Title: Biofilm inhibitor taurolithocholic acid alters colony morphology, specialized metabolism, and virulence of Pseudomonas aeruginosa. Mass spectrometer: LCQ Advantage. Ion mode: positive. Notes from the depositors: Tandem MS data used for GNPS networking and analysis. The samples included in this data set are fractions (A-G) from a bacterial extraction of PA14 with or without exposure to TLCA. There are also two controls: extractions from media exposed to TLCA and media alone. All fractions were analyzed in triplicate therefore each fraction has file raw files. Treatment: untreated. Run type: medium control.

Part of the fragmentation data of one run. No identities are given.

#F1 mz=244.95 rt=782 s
69.63 | 5
119.82 | 11
183.90 | 1
186.84 | 1
216.76 | 16
226.62 | 1
230.27 | 2
244.86 | 100

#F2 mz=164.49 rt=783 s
70.71 | 5
95.48 | 13
104.91 | 12
106.76 | 24
108.45 | 4
117.56 | 34
119.45 | 7
120.65 | 28
131.44 | 31
132.55 | 62
133.66 | 4
145.22 | 13
146.58 | 13
149.49 | 61
150.45 | 100
151.32 | 13
164.84 | 36

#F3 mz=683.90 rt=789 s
266.87 | 2
269.12 | 5
324.91 | 2
354.72 | 22
356.65 | 2
358.30 | 49
372.44 | 10
385.98 | 5
428.67 | 100
443.23 | 2
460.44 | 5
581.12 | 2
606.39 | 2

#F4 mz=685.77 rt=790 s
281.13 | 2
285.46 | 6
298.67 | 2
325.98 | 3
342.91 | 3
354.76 | 4
355.59 | 10
357.10 | 2
358.33 | 27
359.51 | 12
360.39 | 13
372.29 | 6
391.42 | 4
428.76 | 37
429.76 | 100
430.72 | 35
445.61 | 4
446.58 | 4
448.38 | 2
460.58 | 2
462.29 | 2
501.79 | 2
522.17 | 2
657.33 | 2
670.96 | 2

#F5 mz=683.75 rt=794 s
206.70 | 3
222.40 | 3
224.52 | 5
240.68 | 4
255.36 | 3
266.81 | 2
283.86 | 3
294.64 | 3
298.15 | 7
341.88 | 2
354.81 | 10
357.15 | 3
358.32 | 55
370.57 | 4
371.59 | 3
413.12 | 2
418.25 | 4
428.67 | 100
503.99 | 4
574.81 | 2
602.06 | 2

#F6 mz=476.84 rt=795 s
264.81 | 32
297.64 | 16
310.92 | 47
312.80 | 20
318.54 | 14
334.34 | 94
352.53 | 70
353.33 | 37
365.76 | 62
367.45 | 28
379.00 | 86
379.82 | 11
380.55 | 51
381.28 | 35
394.17 | 19
395.03 | 52
443.37 | 20
448.30 | 20
454.50 | 91
459.26 | 100
459.94 | 67
463.11 | 63
476.69 | 65

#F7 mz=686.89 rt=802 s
238.27 | 5
268.00 | 5
269.05 | 8
325.15 | 3
342.70 | 3
354.52 | 13
355.67 | 3
356.73 | 23
357.75 | 20
358.38 | 10
359.61 | 25
360.46 | 2
361.29 | 7
371.06 | 6
372.18 | 3
372.79 | 6
374.66 | 4
416.74 | 8
428.82 | 52
429.77 | 67
430.76 | 100
431.83 | 15
444.04 | 3
446.58 | 5
460.11 | 3
462.42 | 3
474.84 | 5
489.86 | 7
512.80 | 4
624.26 | 6
669.04 | 5

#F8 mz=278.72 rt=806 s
148.85 | 34
166.68 | 61
201.51 | 11
203.60 | 21
204.61 | 100
232.61 | 10
246.23 | 32
250.49 | 25
256.76 | 16
259.50 | 14
260.83 | 14
264.62 | 8

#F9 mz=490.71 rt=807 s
184.76 | 7
248.46 | 30
266.77 | 34
279.95 | 20
283.31 | 14
284.55 | 19
323.00 | 32
332.92 | 21
362.06 | 6
378.13 | 89
378.80 | 100
405.87 | 41
407.66 | 34
409.48 | 8
410.20 | 57
426.69 | 4
432.84 | 18
458.78 | 9
473.07 | 21
475.63 | 19

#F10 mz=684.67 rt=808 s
224.74 | 2
265.05 | 4
284.62 | 3
298.71 | 2
342.32 | 3
354.86 | 12
355.81 | 2
358.54 | 27
359.51 | 4
370.56 | 3
428.74 | 100
429.70 | 12
444.76 | 2
488.89 | 4
666.39 | 5

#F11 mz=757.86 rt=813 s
264.72 | 4
266.80 | 24
282.46 | 2
284.18 | 3
298.34 | 100
324.85 | 5
342.35 | 7
343.98 | 9
344.73 | 6
358.51 | 28
428.77 | 29
430.80 | 3
453.35 | 2
457.27 | 6
502.55 | 50
520.12 | 5
588.10 | 2
631.08 | 4
704.22 | 3
742.00 | 4

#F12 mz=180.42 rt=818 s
104.99 | 17
119.66 | 10
120.73 | 4
123.04 | 7
149.43 | 2
151.80 | 8
162.51 | 100
166.69 | 5

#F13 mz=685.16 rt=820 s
281.09 | 5
298.70 | 9
313.87 | 5
324.59 | 6
326.41 | 4
341.74 | 6
343.92 | 3
355.24 | 13
355.91 | 8
358.33 | 28
359.25 | 24
371.68 | 6
373.38 | 5
428.76 | 74
429.80 | 100
445.77 | 9
455.07 | 2
488.31 | 2
569.74 | 2
573.02 | 4
595.36 | 6
651.77 | 4
656.50 | 7
666.42 | 3

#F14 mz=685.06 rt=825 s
239.79 | 4
266.87 | 4
271.15 | 7
281.87 | 9
284.70 | 4
294.90 | 4
298.81 | 3
313.33 | 2
341.30 | 11
342.45 | 15
354.65 | 21
355.54 | 5
357.05 | 3
358.29 | 69
359.44 | 30
371.87 | 2
394.23 | 6
401.85 | 3
428.86 | 91
429.76 | 100
445.03 | 9
447.28 | 5
460.19 | 10
489.83 | 6
640.42 | 4
666.94 | 7
683.28 | 5
685.17 | 5

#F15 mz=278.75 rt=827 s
143.90 | 30
148.59 | 25
166.63 | 45
203.61 | 31
204.45 | 86
208.29 | 46
210.75 | 15
213.58 | 10
218.43 | 12
232.69 | 10
233.35 | 13
241.60 | 18
250.83 | 53
259.69 | 4
260.51 | 16
261.29 | 14
262.82 | 6
264.04 | 9
268.61 | 17
275.04 | 6
278.82 | 100

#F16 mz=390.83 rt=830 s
112.62 | 3
148.87 | 100
166.64 | 49
180.62 | 2
258.94 | 2
260.36 | 14
277.56 | 2
278.64 | 58

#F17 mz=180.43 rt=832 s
94.30 | 16
104.53 | 25
106.76 | 3
109.17 | 8
112.52 | 5
122.76 | 16
128.53 | 8
133.84 | 4
136.74 | 4
148.90 | 27
152.82 | 8
154.15 | 3
161.64 | 11
162.77 | 100
165.26 | 14
180.70 | 31

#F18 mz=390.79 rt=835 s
148.91 | 100
166.65 | 53
259.43 | 2
260.40 | 17
277.84 | 3
278.66 | 71

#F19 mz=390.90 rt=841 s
112.70 | 5
148.88 | 100
166.64 | 58
260.24 | 18
278.62 | 74

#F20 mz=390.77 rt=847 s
112.52 | 4
148.87 | 100
166.66 | 49
259.86 | 10
260.54 | 8
277.90 | 7
278.64 | 64

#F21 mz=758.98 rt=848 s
248.75 | 5
280.93 | 15
283.48 | 3
297.09 | 8
298.47 | 100
299.40 | 19
312.70 | 7
313.67 | 5
326.06 | 3
340.82 | 4
354.84 | 20
358.33 | 9
359.46 | 21
373.67 | 3
414.76 | 9
428.59 | 29
502.63 | 30
503.84 | 25
558.93 | 4
581.60 | 5
587.94 | 10
599.21 | 3
604.86 | 6
711.26 | 2
712.49 | 4
714.52 | 3
729.88 | 4
737.77 | 10
759.28 | 5

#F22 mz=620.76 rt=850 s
188.63 | 2
218.74 | 6
234.64 | 2
262.66 | 4
292.75 | 9
322.85 | 7
336.66 | 3
350.74 | 5
380.89 | 6
421.99 | 4
474.96 | 4
512.19 | 4
520.89 | 5
563.99 | 6
598.78 | 14
600.47 | 2
601.63 | 13
602.97 | 100
611.19 | 4
621.14 | 20

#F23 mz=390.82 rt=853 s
112.46 | 4
148.90 | 100
166.66 | 57
259.60 | 4
260.30 | 17
277.87 | 4
278.65 | 71

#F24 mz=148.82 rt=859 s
58.66 | 3
72.67 | 9
84.56 | 4
102.64 | 5
110.91 | 4
116.52 | 100
120.24 | 8
129.75 | 2
130.71 | 7
133.62 | 11
134.48 | 57
148.87 | 41

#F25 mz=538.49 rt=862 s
220.79 | 12
276.02 | 36
300.48 | 30
312.77 | 15
346.69 | 22
352.64 | 14
385.80 | 10
392.84 | 59
411.35 | 10
431.31 | 33
439.74 | 21
472.49 | 10
475.42 | 52
482.25 | 37
500.11 | 9
506.94 | 35
509.28 | 14
511.71 | 18
512.40 | 44
514.86 | 27
517.77 | 15
520.97 | 15
529.64 | 15
530.51 | 100
538.28 | 49

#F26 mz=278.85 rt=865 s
148.81 | 70
151.04 | 10
166.65 | 38
180.37 | 8
203.26 | 28
204.52 | 100
246.75 | 5
249.80 | 14
250.81 | 43
260.58 | 6
264.02 | 13
269.99 | 9
276.92 | 6
278.91 | 28

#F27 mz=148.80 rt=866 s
72.40 | 4
102.12 | 4
115.30 | 7
116.55 | 100
130.49 | 4
134.44 | 30
146.75 | 4
148.93 | 30

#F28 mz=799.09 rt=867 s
636.39 | 42
681.83 | 36
684.94 | 40
704.84 | 18
739.95 | 32
752.71 | 42
778.96 | 54
781.07 | 100
782.13 | 30
799.20 | 5

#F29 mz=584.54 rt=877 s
190.68 | 11
229.76 | 10
250.18 | 14
256.35 | 14
308.92 | 7
333.14 | 11
354.88 | 6
362.82 | 12
411.43 | 16
464.75 | 14
472.70 | 17
476.21 | 34
492.68 | 17
501.69 | 9
509.09 | 14
510.42 | 18
517.95 | 45
533.35 | 14
534.87 | 3
536.41 | 28
542.13 | 32
548.84 | 25
552.93 | 19
553.72 | 24
566.16 | 12
574.51 | 17
575.30 | 100
576.13 | 19

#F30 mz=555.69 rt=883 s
187.78 | 9
197.80 | 13
199.66 | 12
205.83 | 23
216.82 | 25
246.18 | 16
253.53 | 27
308.90 | 17
350.63 | 27
355.26 | 5
367.95 | 30
432.15 | 9
444.25 | 33
448.50 | 14
454.71 | 5
458.20 | 15
483.12 | 18
494.20 | 6
501.67 | 20
508.74 | 100
509.91 | 12
512.15 | 31
523.03 | 9
525.12 | 67
525.95 | 53
526.65 | 21
544.06 | 10
545.82 | 90
547.98 | 49
548.89 | 24

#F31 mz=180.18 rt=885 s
104.56 | 21
120.75 | 16
135.61 | 18
144.92 | 10
147.70 | 48
162.68 | 100
164.26 | 26
165.64 | 3
167.53 | 6

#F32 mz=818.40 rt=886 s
434.62 | 36
549.87 | 35
551.41 | 14
577.40 | 29
635.74 | 35
757.61 | 16
772.01 | 14
787.24 | 16
799.97 | 20
801.96 | 41
808.53 | 100
816.73 | 7
818.32 | 46

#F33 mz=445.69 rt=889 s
328.80 | 30
357.77 | 38
381.95 | 27
413.17 | 79
428.86 | 54
429.71 | 5
435.70 | 48
436.59 | 100
445.85 | 59

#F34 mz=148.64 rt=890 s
73.86 | 3
101.53 | 2
106.65 | 4
113.46 | 2
115.42 | 6
116.50 | 100
121.01 | 3
129.82 | 4
134.33 | 30
148.83 | 16

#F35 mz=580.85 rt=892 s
236.16 | 50
313.97 | 92
322.63 | 27
380.29 | 24
398.82 | 12
412.93 | 28
431.35 | 13
474.56 | 28
491.90 | 11
498.27 | 15
512.45 | 32
516.16 | 35
521.48 | 25
524.56 | 12
530.42 | 49
532.44 | 57
534.00 | 93
535.02 | 56
536.76 | 32
553.26 | 62
561.51 | 74
562.22 | 45
563.09 | 17
564.05 | 100
571.02 | 76

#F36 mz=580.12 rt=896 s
234.68 | 41
249.85 | 10
258.23 | 9
394.71 | 14
406.98 | 5
440.75 | 9
462.42 | 4
464.00 | 27
464.98 | 17
488.77 | 9
507.00 | 19
519.03 | 17
531.20 | 3
536.70 | 27
544.51 | 16
547.22 | 5
560.92 | 11
562.02 | 6
574.64 | 6
575.56 | 100
580.24 | 60

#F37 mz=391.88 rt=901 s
112.48 | 5
148.88 | 100
149.94 | 2
166.65 | 45
180.66 | 2
259.50 | 8
260.45 | 35
278.62 | 93

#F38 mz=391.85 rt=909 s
112.52 | 6
148.91 | 100
150.01 | 3
163.16 | 3
166.64 | 40
180.67 | 3
258.99 | 3
260.28 | 27
277.64 | 4
278.63 | 93

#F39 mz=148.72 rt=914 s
70.66 | 2
84.82 | 4
100.40 | 3
116.44 | 100
130.70 | 4
134.35 | 37
148.68 | 41

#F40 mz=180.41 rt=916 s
104.78 | 19
120.58 | 4
134.65 | 11
147.66 | 26
162.16 | 21
173.27 | 13
180.52 | 100
